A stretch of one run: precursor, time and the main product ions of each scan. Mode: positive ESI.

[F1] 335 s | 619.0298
# top (over 50%)
321.0728
# high (15 to 50%)
194.0110; 213.2522; 226.9416; 288.9131; 304.1314; 320.1390; 339.1068; 351.9618; 363.0691; 394.7288; 420.3016; 502.8702; 528.3012

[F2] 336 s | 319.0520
# top (over 50%)
121.0272
# high (15 to 50%)
211.0611; 231.0282
# mid (4 to 15%)
137.0595; 151.0384; 163.0426; 173.1325; 183.0649; 203.0284; 203.0652; 212.0651; 219.0660; 227.0499; 257.1879

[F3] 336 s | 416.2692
# top (over 50%)
133.0651; 134.0650
# high (15 to 50%)
103.0392; 103.0573; 107.0862; 114.0605; 132.9711; 190.0177; 228.1784; 233.1657; 307.0327; 310.3090; 341.0922; 398.3190

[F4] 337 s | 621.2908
# top (over 50%)
177.0961; 233.0411; 253.1093; 304.1286; 309.0731; 318.1443; 326.8395; 338.1031; 341.0885; 354.8499; 489.0903; 567.9460; 573.1296; 619.4326

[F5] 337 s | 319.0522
# top (over 50%)
121.0280
# high (15 to 50%)
193.0499
# mid (4 to 15%)
97.0698; 107.0493; 122.0317; 143.0321; 151.0386; 163.0308; 165.0562; 194.0549; 206.0542; 211.0570; 225.0755
# low (up to 4%)
137.0607

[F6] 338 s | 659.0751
# top (over 50%)
247.0585; 341.0990
# high (15 to 50%)
342.0992
# mid (4 to 15%)
193.9807; 217.0619; 221.0744; 248.0615; 253.0920; 254.8095; 287.0018; 309.0719; 310.0741; 343.1082; 344.1132

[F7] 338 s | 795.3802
# top (over 50%)
157.8296; 363.0826
# high (15 to 50%)
233.0474; 301.1782; 382.2163; 392.4193; 437.2050; 475.0428; 518.9293; 523.0540; 585.7369; 617.3052; 679.7687; 754.0969

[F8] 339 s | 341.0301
# top (over 50%)
221.0746; 247.0568; 273.0323
# high (15 to 50%)
105.0327; 146.0686; 148.8186; 175.0179; 206.9008; 211.1043; 217.0532; 218.9897; 238.2258; 253.1065; 273.0652

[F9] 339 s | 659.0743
# top (over 50%)
247.0573; 341.0997
# high (15 to 50%)
342.1024
# mid (4 to 15%)
248.0610; 309.0730
# low (up to 4%)
221.0782; 343.1043

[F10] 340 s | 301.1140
# top (over 50%)
151.0411; 161.0059; 186.0039
# high (15 to 50%)
120.0766; 141.0705; 175.0392; 182.0648; 257.1085; 271.1021; 288.0988; 298.0779
# mid (4 to 15%)
164.8174; 234.8054; 246.8918

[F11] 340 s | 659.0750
# top (over 50%)
341.0983
# high (15 to 50%)
247.0573; 342.1025
# mid (4 to 15%)
221.0808; 248.0598; 253.0814; 309.0743
# low (up to 4%)
343.1064

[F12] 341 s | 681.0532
# top (over 50%)
363.0822
# high (15 to 50%)
136.0735; 227.2026; 242.0127; 360.9648; 363.6544; 364.0806; 371.1388; 420.1712; 422.0090; 443.0671; 464.8439; 480.8208; 665.4202

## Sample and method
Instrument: maXis
Method: Bruker maXis qTOF, C18, positive ESI, data-dependent MS/MS
Run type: standard
Material: 5-(3-Furan-2-yl-acryloyl)-2,2-dimethyl-4,6-dioxo-cyclohexanecarboxylic acid methyl ester
Extract: methanol
Data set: Pretwick Phytochemical Library (NIH)
